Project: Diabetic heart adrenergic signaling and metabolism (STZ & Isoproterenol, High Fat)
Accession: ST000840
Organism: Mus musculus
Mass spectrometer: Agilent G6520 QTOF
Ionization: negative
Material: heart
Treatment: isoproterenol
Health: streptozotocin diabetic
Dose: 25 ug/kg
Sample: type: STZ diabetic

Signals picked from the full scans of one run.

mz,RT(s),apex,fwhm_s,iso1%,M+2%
338.051,1155,2.8e3,8,-,-
261.025,1155,1.9e3,5,-,-
238.975,1155,1.1e3,12,-,-
233.913,1155,1.1e3,13,-,-
231.012,1156,2.0e3,6,-,-
135.021,1156,2.0e3,7,-,-
288.944,1156,1.2e3,11,-,-
354.043,1156,1.1e3,7,-,-
234.910,1156,9.0e2,8,-,-
168.973,1157,2.0e3,7,-,-
457.051,1157,1.9e3,8,30,-
480.984,1157,9.9e2,6,-,-
306.975,1158,3.7e3,8,-,-
462.926,1158,1.9e3,7,-,-
169.015,1158,1.1e3,8,-,-
410.947,1158,8.7e2,6,-,-
348.928,1158,8.6e2,17,-,-
422.989,1159,2.7e3,7,-,-
391.555,1159,1.8e3,15,-,-
686.116,1159,1.0e3,30,35,-
447.255,1159,8.4e2,21,-,-
78.954,1160,4.3e3,14,-,-
424.951,1160,2.1e3,5,-,-
822.075,1160,1.7e3,14,36,-
587.082,1160,1.7e3,10,-,-
371.000,1160,1.5e3,9,-,-
444.918,1160,1.3e3,10,-,-
1035.968,1160,1.2e3,9,37,-
274.971,1160,1.2e3,6,-,-
208.946,1161,3.3e3,8,-,-
290.929,1161,2.4e3,9,-,-
402.978,1161,2.3e3,10,-,-
380.958,1161,2.1e3,7,-,-
807.093,1161,2.0e3,7,30,-
587.089,1161,1.5e3,8,-,-
243.019,1161,1.0e3,9,-,-
978.108,1161,1.0e3,10,47,-
156.932,1161,8.0e2,7,-,-
529.080,1162,3.3e3,10,25,15
366.949,1162,3.1e3,8,-,-
300.034,1162,2.4e3,12,-,-
334.932,1162,1.4e3,12,-,-
152.986,1162,1.4e3,9,-,-
426.915,1162,9.4e2,8,-,-
244.925,1162,8.8e2,6,-,-
478.070,1162,8.6e2,13,-,-
256.955,1162,8.5e2,7,-,-
386.913,1163,4.4e3,9,18,15
230.951,1163,1.7e3,9,-,-
392.054,1163,9.7e2,13,-,-
404.921,1164,4.1e3,12,21,18
437.039,1164,3.2e3,9,-,-
308.939,1164,1.0e3,11,-,-
464.887,1164,9.9e2,6,-,-
452.996,1165,2.5e3,7,-,-
422.978,1165,1.5e3,6,-,-
264.024,1165,9.0e2,10,-,-
234.908,1166,1.1e3,9,-,-
303.037,1166,9.9e2,7,-,-
321.035,1166,9.9e2,10,-,-
272.872,1166,8.6e2,12,-,-
435.047,1167,2.9e3,25,29,-
111.001,1167,2.6e3,8,-,-
129.012,1167,1.9e3,7,-,-
495.040,1167,1.2e3,8,-,-
468.971,1167,1.0e3,11,-,-
264.027,1167,8.7e2,12,-,-
554.092,1168,3.0e3,7,33,-
270.953,1168,2.6e3,7,-,-
541.011,1168,2.1e3,8,-,-
525.051,1168,1.4e3,9,-,-
549.036,1168,1.1e3,5,-,-
174.946,1168,9.9e2,20,-,-
336.984,1169,2.6e3,12,-,-
414.960,1169,2.4e3,12,17,-
513.022,1169,2.0e3,21,-,-
168.981,1169,1.4e3,13,-,-
300.964,1169,1.2e3,12,-,-
617.095,1169,1.2e3,6,-,-
198.989,1170,4.4e3,10,-,-
316.965,1170,3.7e3,13,-,-
481.027,1170,3.5e3,9,-,-
384.948,1170,2.8e3,8,-,-
511.000,1170,2.5e3,8,-,-
392.932,1170,2.0e3,19,-,-
283.250,1170,1.7e3,108,-,-
332.953,1170,1.6e3,11,-,-
160.952,1170,1.4e3,12,-,-
526.981,1170,1.3e3,6,-,-
556.983,1170,1.0e3,7,-,-
482.037,1170,8.4e2,5,-,-
286.954,1171,2.6e3,11,-,-
318.965,1171,1.5e3,11,-,-
642.106,1171,1.3e3,9,-,-
280.988,1171,1.0e3,10,-,-
134.039,1172,3.6e3,9,-,-
206.057,1172,3.1e3,8,-,-
612.099,1172,1.6e3,7,-,-
233.911,1173,1.5e3,9,-,-
194.898,1174,2.4e3,47,-,-
564.029,1174,2.0e3,10,24,-
266.078,1174,1.0e3,10,-,-
312.893,1174,8.6e2,8,-,-
313.957,1174,8.3e2,11,-,-
356.974,1175,3.6e3,10,-,-
324.930,1175,1.6e3,15,-,-
394.929,1175,9.2e2,10,-,-
1017.925,1175,8.4e2,11,-,-
664.093,1176,1.8e3,11,29,-
480.049,1176,1.5e3,7,-,-
266.926,1176,2.8e3,8,-,-
134.906,1176,2.5e3,9,-,-
378.955,1176,1.4e3,8,-,-
110.978,1176,1.2e3,5,-,-
188.952,1176,1.0e3,5,-,-
312.890,1176,8.0e2,28,-,-
174.934,1177,1.9e3,4,-,-
455.039,1177,1.0e3,6,-,-
216.899,1178,1.1e3,9,-,-
420.977,1179,1.3e3,10,-,-
731.066,1180,1.9e3,8,33,22
259.909,1180,8.2e2,41,-,-
478.965,1181,1.6e3,10,33,-
400.989,1181,1.2e3,10,-,-
504.057,1182,3.0e3,10,32,-
478.962,1182,1.9e3,9,28,-
386.015,1182,1.7e3,7,29,-
247.034,1183,1.6e3,23,-,-
661.102,1183,1.4e3,10,29,-
338.033,1183,1.1e3,12,-,-
203.039,1183,9.0e2,9,-,-
272.075,1184,3.7e3,12,17,-
671.054,1184,2.8e3,12,30,25
344.995,1184,1.5e3,10,-,-
935.148,1184,9.9e2,8,-,-
171.056,1185,1.5e3,6,-,-
155.940,1185,8.7e2,12,-,-
655.083,1186,3.5e3,12,33,-
171.059,1186,1.3e3,8,-,-
693.036,1186,1.0e3,6,-,-
127.067,1186,9.8e2,8,-,-
198.943,1187,3.5e3,22,-,-
366.908,1187,3.0e3,11,24,-
289.930,1187,1.1e3,12,-,-
257.912,1187,8.9e2,49,-,-
354.026,1187,8.8e2,16,-,-
336.883,1188,1.7e3,42,-,-
841.937,1188,1.4e3,353,-,-
138.973,1188,9.0e2,6,-,-
396.847,1188,8.8e2,36,-,-
138.930,1188,8.6e2,10,-,-
258.908,1189,3.4e3,66,-,-
366.911,1189,3.1e3,9,23,-
262.995,1189,1.1e3,9,-,-
364.871,1190,1.2e3,14,-,-
447.257,1190,8.0e2,34,-,-
455.078,1191,2.1e3,8,24,-
210.920,1191,1.7e3,20,-,-
174.945,1191,1.0e3,15,-,-
208.923,1192,3.9e3,16,-,-
233.912,1192,3.3e3,11,-,-
292.877,1192,2.7e3,10,-,-
214.902,1192,1.7e3,15,-,-
196.894,1192,1.0e3,16,-,-
156.935,1192,9.9e2,22,-,-
170.996,1192,8.7e2,19,-,-
643.092,1192,8.4e2,12,-,-
312.894,1192,8.1e2,11,-,-
234.910,1193,2.5e3,15,-,-
489.259,1193,1.3e3,16,-,-
310.888,1193,1.2e3,18,-,-
112.044,1194,8.1e2,5,-,-
503.251,1195,8.0e2,6,-,-
272.871,1196,1.0e3,25,-,-
373.086,1196,8.5e2,9,-,-
463.249,1196,8.2e2,38,-,-
251.116,1198,1.0e3,10,-,-
938.969,1198,8.7e2,140,-,-
408.264,1198,8.4e2,64,-,-
304.046,1199,3.3e3,10,-,-
639.932,1199,1.4e3,12,-,-
138.970,1200,1.3e3,10,-,-
704.126,1201,3.2e3,12,-,-
365.002,1201,1.9e3,9,-,-
737.056,1201,1.9e3,10,33,-
421.967,1201,1.5e3,13,-,-
314.949,1201,1.1e3,13,-,-
730.093,1201,1.0e3,11,-,-
439.033,1201,9.6e2,13,-,-
423.013,1202,1.5e3,10,-,-
513.023,1202,1.5e3,12,-,-
372.036,1202,1.3e3,15,-,-
775.029,1202,1.2e3,10,-,-
754.051,1202,9.6e2,10,-,-
150.972,1203,1.8e3,13,-,-
701.079,1203,1.6e3,11,23,-
509.976,1203,1.5e3,14,28,-
657.941,1203,1.3e3,11,35,-
516.034,1203,1.1e3,13,-,-
517.015,1203,1.1e3,10,-,-
